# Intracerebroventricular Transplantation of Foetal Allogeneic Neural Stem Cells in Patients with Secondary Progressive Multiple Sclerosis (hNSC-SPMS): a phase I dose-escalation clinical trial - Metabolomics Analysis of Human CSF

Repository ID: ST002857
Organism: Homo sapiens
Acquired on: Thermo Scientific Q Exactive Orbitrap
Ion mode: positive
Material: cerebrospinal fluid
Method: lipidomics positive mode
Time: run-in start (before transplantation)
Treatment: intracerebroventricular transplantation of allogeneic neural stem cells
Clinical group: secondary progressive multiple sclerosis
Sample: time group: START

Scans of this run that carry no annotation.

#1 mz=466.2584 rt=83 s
{54.0329, 604} | {55.0090, 563} | {78.0487, 765} | {86.9298, 764} | {101.1069, 728} |
{132.9222, 778} | {150.9364, 710} | {191.1060, 875} | {209.1185, 1000} | {223.7427, 894} |
{393.4653, 917}

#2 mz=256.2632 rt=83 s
{51.3151, 407} | {53.0658, 395} | {54.4999, 333} | {61.1719, 412} | {67.7708, 424} |
{69.2137, 480} | {71.8250, 540} | {89.2307, 455} | {98.3782, 516} | {112.2084, 515} |
{144.5260, 596} | {223.6398, 562} | {256.2642, 1000}

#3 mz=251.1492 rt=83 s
{135.0805, 46} | {149.0452, 129} | {167.0554, 1000} | {209.1020, 227}

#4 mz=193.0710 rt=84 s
{59.8881, 281} | {67.8450, 296} | {70.8158, 264} | {75.7325, 285} | {80.6986, 302} |
{80.8205, 255} | {122.1706, 347} | {169.0361, 568} | {169.0531, 1000}

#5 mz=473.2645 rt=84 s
{51.4163, 327} | {55.2516, 384} | {56.6073, 422} | {59.0613, 1000} | {63.7542, 391} |
{120.8216, 486} | {153.2529, 458} | {161.3210, 481} | {178.5505, 473} | {228.5053, 440}

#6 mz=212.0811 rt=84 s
{83.0855, 299} | {170.0349, 1000} | {170.0535, 481}

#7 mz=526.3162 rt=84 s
{61.9264, 746} | {106.9148, 627} | {161.1526, 679} | {209.1167, 1000} | {334.8885, 768} |
{392.6554, 721} | {428.6661, 769} | {471.6740, 933}

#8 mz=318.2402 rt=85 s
{67.0257, 898} | {82.0140, 912} | {102.1282, 923} | {161.7950, 1000}

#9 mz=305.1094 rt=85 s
{58.0208, 439} | {63.1295, 490} | {124.3712, 544} | {221.0161, 1000}

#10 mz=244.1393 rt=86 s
{101.0087, 102} | {119.0192, 1000} | {137.0295, 572} | {142.0350, 624} | {160.0454, 305} |
{161.0659, 801} | {179.0764, 772} | {184.0819, 63}

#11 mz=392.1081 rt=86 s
{91.0580, 1000} | {141.8353, 661} | {206.2071, 646} | {226.0634, 740} | {300.1941, 670} |
{302.0590, 920} | {329.1426, 726} | {342.0974, 642} | {378.2407, 680}

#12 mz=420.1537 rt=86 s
{50.8501, 751} | {58.4165, 833} | {58.7403, 842} | {66.0299, 834} | {66.7921, 915} |
{71.0650, 810} | {72.7803, 752} | {73.4663, 719} | {159.6841, 996} | {332.3542, 1000}
